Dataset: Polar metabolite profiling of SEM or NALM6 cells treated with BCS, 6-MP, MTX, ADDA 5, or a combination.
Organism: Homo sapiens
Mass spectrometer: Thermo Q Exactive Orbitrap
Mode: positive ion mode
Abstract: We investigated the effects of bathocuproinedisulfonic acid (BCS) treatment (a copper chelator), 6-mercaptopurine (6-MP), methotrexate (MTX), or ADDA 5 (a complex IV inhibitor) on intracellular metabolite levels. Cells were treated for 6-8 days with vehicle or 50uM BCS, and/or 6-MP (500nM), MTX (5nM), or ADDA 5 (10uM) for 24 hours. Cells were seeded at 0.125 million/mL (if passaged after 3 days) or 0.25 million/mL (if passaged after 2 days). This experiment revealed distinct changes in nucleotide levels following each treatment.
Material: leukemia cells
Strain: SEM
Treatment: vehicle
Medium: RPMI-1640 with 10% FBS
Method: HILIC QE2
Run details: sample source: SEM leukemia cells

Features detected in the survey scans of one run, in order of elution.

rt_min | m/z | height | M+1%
7.33 | 269.113 | 1.4e5 | -
7.33 | 346.124 | 1.3e5 | -
7.33 | 284.075 | 1.3e5 | -
7.35 | 272.076 | 8.8e5 | -
7.35 | 155.045 | 8.3e5 | -
7.35 | 274.080 | 5.0e5 | -
7.35 | 190.107 | 3.7e5 | -
7.35 | 313.102 | 2.9e5 | -
7.35 | 155.010 | 2.6e5 | -
7.35 | 372.139 | 2.2e5 | -
7.35 | 135.055 | 1.3e5 | -
7.35 | 322.103 | 1.2e5 | -
7.38 | 319.065 | 1.1e6 | -
7.38 | 329.097 | 5.3e5 | -
7.38 | 165.066 | 4.9e5 | -
7.38 | 279.058 | 3.1e5 | -
7.38 | 354.102 | 1.9e5 | -
7.38 | 413.064 | 1.8e5 | -
7.38 | 221.085 | 1.6e5 | -
7.38 | 223.071 | 1.5e5 | -
7.38 | 117.102 | 1.3e5 | -
7.40 | 261.108 | 1.3e6 | -
7.40 | 175.071 | 7.2e5 | -
7.40 | 211.071 | 6.7e5 | -
7.40 | 144.982 | 5.4e5 | -
7.40 | 291.082 | 2.9e5 | -
7.40 | 554.106 | 2.6e5 | -
7.40 | 383.053 | 2.6e5 | -
7.40 | 345.128 | 2.0e5 | -
7.40 | 210.040 | 2.0e5 | -
7.40 | 189.123 | 1.8e5 | -
7.40 | 193.061 | 1.8e5 | -
7.40 | 380.167 | 1.7e5 | -
7.40 | 195.061 | 1.6e5 | -
7.40 | 119.082 | 1.5e5 | -
7.40 | 194.092 | 1.3e5 | -
7.40 | 259.064 | 1.3e5 | -
7.42 | 384.152 | 9.6e5 | -
7.42 | 379.106 | 8.8e5 | -
7.42 | 228.050 | 6.0e5 | -
